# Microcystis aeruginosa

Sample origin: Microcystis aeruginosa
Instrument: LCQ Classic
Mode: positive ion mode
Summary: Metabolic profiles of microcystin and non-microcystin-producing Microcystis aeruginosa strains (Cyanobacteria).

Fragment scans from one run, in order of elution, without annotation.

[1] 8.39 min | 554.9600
strong (>30%): 536.9570 519.1001
medium (5-30%): 508.1547
weak (<5%): 538.1637 326.1099

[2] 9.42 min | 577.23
strong (>30%): 533.0957 508.0741 477.9515
medium (5-30%): 534.4686 479.0279 464.0114 416.1199 376.8256
weak (<5%): 549.9128 509.0166 435.1385 408.9760

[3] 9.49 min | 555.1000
strong (>30%): 537.0858 519.1044
medium (5-30%): 526.1897 471.9474 438.1888 409.4879
weak (<5%): 537.7717 420.1102

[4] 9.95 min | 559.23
strong (>30%): 488.0276
medium (5-30%): 540.8440 489.9443 489.0881 477.1224 476.0394 376.7358
weak (<5%): 442.7251

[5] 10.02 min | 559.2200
strong (>30%): 488.0117 476.0531
medium (5-30%): 489.0460
weak (<5%): 476.9979

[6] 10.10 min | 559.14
strong (>30%): 488.0385 476.0696
medium (5-30%): 489.0562
weak (<5%): 477.0225

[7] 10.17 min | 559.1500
strong (>30%): 488.9987 488.0312 476.0209
weak (<5%): 528.9613 477.3280

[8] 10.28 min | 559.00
strong (>30%): 490.0756 459.9712 416.0027
medium (5-30%): 531.0912 488.0182 476.0242 461.0064
weak (<5%): 491.0043 489.1784 459.3033 416.9792 397.0426 358.9932

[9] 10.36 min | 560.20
strong (>30%): 501.7775 490.0200 489.1130 488.0873 477.9800 475.9918 460.0029
medium (5-30%): 491.0745 485.8505 461.0897 445.8217 444.0524 432.9274 417.8060 416.9637 416.0950 410.0355

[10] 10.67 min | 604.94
strong (>30%): 541.0420 540.0500 539.0223
medium (5-30%): 586.9766 585.9247 538.0127
weak (<5%): 522.0046 513.0581 512.0824

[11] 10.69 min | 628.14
strong (>30%): 563.9778 562.0833
medium (5-30%): 563.0415 544.9507 544.0389 536.9099 481.1861 436.8666 435.8415
weak (<5%): 613.1033 599.6982 479.5721

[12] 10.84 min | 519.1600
strong (>30%): 501.0583 475.9781 408.0233
medium (5-30%): 502.0662 491.0339 485.0795 475.0289 474.1277 448.0786 435.9726 434.0138 416.1280 391.0270 382.0059 365.0039 294.9796 250.9925
weak (<5%): 445.1200

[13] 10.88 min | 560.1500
strong (>30%): 487.9804 476.0867 444.1073
medium (5-30%): 488.9994 477.1090 445.0662
weak (<5%): 489.9684 405.0888

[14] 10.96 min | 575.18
strong (>30%): 461.9398 418.0054
medium (5-30%): 491.9611 462.9352 419.0358
weak (<5%): 492.9896 379.0291

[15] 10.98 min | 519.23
strong (>30%): 501.1709 475.8961 433.7298 408.9952 407.8396
medium (5-30%): 502.1893 491.1012 476.8423 473.6952 435.9412 415.3098 391.7298 378.2155 366.1158 365.0372 360.9302 305.8812 266.0015

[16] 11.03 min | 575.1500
strong (>30%): 461.9172 417.9417
medium (5-30%): 493.0126 491.9399 462.9020 418.9376
weak (<5%): 378.8510

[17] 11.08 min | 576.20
strong (>30%): 461.9236 417.9413
medium (5-30%): 574.4229 546.9990 491.9611 463.8318 462.9005 419.8547 418.8693
weak (<5%): 494.2139 493.1376

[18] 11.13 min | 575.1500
strong (>30%): 461.9029 417.9186
medium (5-30%): 491.8958 462.9304 418.9581 378.8527
weak (<5%): 493.0700 384.3956

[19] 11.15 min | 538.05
strong (>30%): 519.0527
medium (5-30%): 520.0275 508.9996 475.0621 466.0311 465.0156
weak (<5%): 502.1079 501.0176 491.1064 447.9308 435.9260 419.7748

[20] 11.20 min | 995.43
strong (>30%): 978.3180 977.2377 967.3604 866.2235 599.2081 552.1848
medium (5-30%): 964.1808 946.1884 923.2803 910.1332 883.3352 865.2852 861.2743 844.1768 710.2842 570.2141 553.1323 470.0811

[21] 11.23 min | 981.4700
strong (>30%): 964.4543 963.3561 953.4629 867.2347 853.2882 847.6663 668.2461 599.2358 556.1426
medium (5-30%): 919.4395 883.1823 852.1254 809.2461 691.1089 600.1709 582.8040 571.2019 539.0507

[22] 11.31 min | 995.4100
strong (>30%): 978.4034 977.2843 967.3480 599.2136 553.1749
medium (5-30%): 958.7812 949.1232 946.0845 923.3403 912.3483 909.8107 865.8132 857.8988 848.5397 570.3292 495.1403 396.0393 374.7078

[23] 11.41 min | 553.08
strong (>30%): 535.0356 525.0405 507.0549 424.0028
medium (5-30%): 480.9840 439.9647
weak (<5%): 451.9429

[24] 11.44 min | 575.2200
strong (>30%): 557.0723 531.1724 516.1252 461.9229
medium (5-30%): 558.2056 547.1614 532.1198 530.4844 517.1233 503.0989 491.9700 462.9802 418.0175
weak (<5%): 529.0771

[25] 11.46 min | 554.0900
strong (>30%): 535.0465 526.0332 525.0631 506.9845 423.9256
medium (5-30%): 536.0652 480.9652 424.9518
weak (<5%): 507.8995 481.9435 451.8274

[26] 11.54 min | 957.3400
strong (>30%): 939.3363
medium (5-30%): 940.3069 744.3586 726.3984
weak (<5%): 745.4160

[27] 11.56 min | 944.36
strong (>30%): 926.2755 925.2292
medium (5-30%): 713.3638 712.3184

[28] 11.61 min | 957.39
strong (>30%): 939.2852
medium (5-30%): 744.2712 726.2810
weak (<5%): 940.2228

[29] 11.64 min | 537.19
strong (>30%): 519.0341
medium (5-30%): 518.1212 509.0542 490.9871 435.9602 407.9391
weak (<5%): 492.1602 464.8118 448.0896

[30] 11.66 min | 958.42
strong (>30%): 940.3279 939.2920
medium (5-30%): 744.3281 726.2896
weak (<5%): 745.2136 727.2122

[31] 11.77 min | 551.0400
strong (>30%): 533.0078 522.9955
medium (5-30%): 505.0332 422.0408
weak (<5%): 532.3885

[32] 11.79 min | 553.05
strong (>30%): 535.0271 533.9791 525.0508 524.0280 506.9563
medium (5-30%): 535.8281 509.0160 505.0121 438.7582 423.7655
weak (<5%): 505.7863 422.8378 422.0435 280.8988

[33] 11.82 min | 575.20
strong (>30%): 531.2926 491.9434 462.8524 461.9592 417.9783
medium (5-30%): 558.3069 557.3041 546.9390 545.0481 530.5549 516.2302 507.4467 502.9130 492.7307 461.3337 374.9041
weak (<5%): 504.0289

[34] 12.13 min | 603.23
strong (>30%): 559.0254 489.8859 445.9567
medium (5-30%): 538.9281 492.0386 489.1718
weak (<5%): 575.3247 537.3367 401.9753 378.9189

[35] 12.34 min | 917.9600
strong (>30%): 818.9628 733.0881 715.0664 691.8352 501.0046 370.0474
medium (5-30%): 900.0135 800.7109 645.8480 639.7190 592.9771 585.6288 533.0984 528.9009 486.8419 431.7524 343.8676 328.6767

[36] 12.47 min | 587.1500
strong (>30%): 542.9734 516.0789 472.0109
medium (5-30%): 569.0715 475.9793 471.2688
weak (<5%): 558.8230 430.6545

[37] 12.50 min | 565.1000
strong (>30%): 536.9922 519.0369 454.0283
medium (5-30%): 547.9006 547.0657 536.3567 519.8557 493.7913 476.9008 475.8684 455.0479 418.0057 407.6944 252.9134
weak (<5%): 521.3413 504.9987 408.9433

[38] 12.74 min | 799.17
strong (>30%): 699.0410 598.9354
medium (5-30%): 572.8240 490.9627 410.7812 310.6633
weak (<5%): 680.2832 591.7319

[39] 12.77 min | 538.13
strong (>30%): 491.9767
medium (5-30%): 519.9430 490.8950 467.0932 269.9056
weak (<5%): 492.7930 369.8811 335.9943 223.9334

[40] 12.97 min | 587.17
strong (>30%): 569.0125 539.0432 475.9727
medium (5-30%): 558.9418 542.9812 541.9624 522.0078 521.1038 501.9730 467.8657 419.9356 375.9385
weak (<5%): 494.9623 484.0157

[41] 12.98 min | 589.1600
strong (>30%): 570.9851 541.0430 539.0770 477.9493
medium (5-30%): 560.9722 544.9275 543.9709 540.1731 523.9901 523.0146 503.8597 497.0980 421.9402 420.9226 420.0095 375.9592
weak (<5%): 469.9113 377.9645

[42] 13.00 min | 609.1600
strong (>30%): 581.0266
medium (5-30%): 565.0509 561.0654 551.9734 550.1235 524.0696
weak (<5%): 563.1035

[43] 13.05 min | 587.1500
strong (>30%): 568.9783 539.0364
medium (5-30%): 559.0271 542.9893 541.9316 521.9844 521.0704 501.9612 483.9838 476.0013 467.9377 419.9474 375.9070
weak (<5%): 511.1147 504.0690

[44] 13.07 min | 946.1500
strong (>30%): 846.9683 829.0601 733.0579 719.9065 715.0759 556.7761 528.9033 486.8126 369.8676
medium (5-30%): 928.0540 728.1643 691.9009 668.0698 602.5845 532.8174 459.8859 442.2906 413.9292

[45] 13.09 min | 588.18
strong (>30%): 570.0221 540.0342
medium (5-30%): 559.9565 544.0718 542.9569 541.9548 538.9578 522.8950 522.0651 502.9697 476.9601 420.9277 376.9824
weak (<5%): 516.9670 485.0335 475.9031 468.9304 419.9089

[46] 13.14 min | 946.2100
strong (>30%): 846.9396 829.0033 733.0396 719.9418 715.1602 556.8821 486.8881 369.9108
medium (5-30%): 927.9135 765.1820 667.9761 649.9475 533.0398 528.9414 459.8660 356.7449
weak (<5%): 691.9246 602.8771

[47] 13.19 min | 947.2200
strong (>30%): 829.0500 733.1268 716.0134 715.1362 556.5723 369.9734
medium (5-30%): 927.7649 846.8801 785.0809 738.0034 734.1069 719.9839 689.1589 533.0122 528.8403 487.0457 459.8412 429.7441

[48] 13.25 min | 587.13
strong (>30%): 569.0010 539.0273
medium (5-30%): 558.9609 521.8477 475.8430 467.8307 419.7390 326.0146
weak (<5%): 542.8303 541.8549 521.0752 515.6627 318.8890

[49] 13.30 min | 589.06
strong (>30%): 571.0272 560.8965 541.0707
medium (5-30%): 545.0963 544.2144 539.1201 526.8240 523.0197 522.0338 504.0703 497.6962 485.9945 478.0983 448.7670 441.8435 421.8700 395.7434 393.8333

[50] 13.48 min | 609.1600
strong (>30%): 582.1387 580.9535 551.6121
medium (5-30%): 550.4380 540.7605 531.0317 524.1760 517.8579 445.8334 436.0174 414.4797 291.7763
weak (<5%): 393.0462

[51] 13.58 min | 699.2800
strong (>30%): 537.2070
medium (5-30%): 538.2435

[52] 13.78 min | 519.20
strong (>30%): 501.0287 491.0822 435.9426 434.0184 404.9413 336.8666
medium (5-30%): 501.9512 492.0076 490.4729 476.1437 475.1286 474.2249 462.0793 447.9583 407.9467 364.8923 222.9528 197.9042

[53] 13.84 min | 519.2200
strong (>30%): 501.0532 490.9879 436.0139 434.0097 404.9431
medium (5-30%): 502.0523 492.1852 474.9731 461.8560 460.0845 447.9971 435.3043 407.9476 364.8270 336.8938 308.9844 222.9537
weak (<5%): 436.9221

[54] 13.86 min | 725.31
strong (>30%): 707.1075 612.0183 568.0745
medium (5-30%): 612.9938 593.9908 569.1006 550.0881 492.0763
weak (<5%): 708.1355 525.0129 518.0006

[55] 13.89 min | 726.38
strong (>30%): 707.0973 613.0100 611.9783 568.0974
medium (5-30%): 708.1329 614.0510 594.9276 594.0312 570.0000 569.1248 551.0500
weak (<5%): 724.4850 550.0344 492.2164

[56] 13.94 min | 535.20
strong (>30%): 517.0881
medium (5-30%): 518.1079 507.0496 491.0450 461.0847 449.9767 424.0161 268.9982
weak (<5%): 501.0162 490.1433 464.0362 406.0507 225.0066

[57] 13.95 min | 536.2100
strong (>30%): 517.1213 449.9744
medium (5-30%): 518.1187 507.1182 491.0623 490.1008 461.0832 450.9849 424.0751 269.0062
weak (<5%): 501.1655 432.0739 425.0377 406.1146 225.0055

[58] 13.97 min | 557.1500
strong (>30%): 557.1514 530.1270 529.0642 472.0966
medium (5-30%): 539.1377 524.0437 514.1763 513.0552 500.0134 499.1970 498.0898 473.0627 444.3136 404.0129
weak (<5%): 511.2227 486.1118

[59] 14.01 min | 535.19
strong (>30%): 517.0938
medium (5-30%): 518.0977 507.0339 491.0468 490.0134 461.0866 450.0064 424.0132 268.9612
weak (<5%): 501.1129 432.1092 421.9768 390.0568 224.9952

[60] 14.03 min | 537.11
strong (>30%): 519.1178 518.1501
medium (5-30%): 509.1353 508.0957 492.0076 491.0421 451.9684 451.0084 450.1047 426.0759 425.0309 424.0493 268.9390
weak (<5%): 517.5293 502.0493 493.0253 463.1060 462.0706
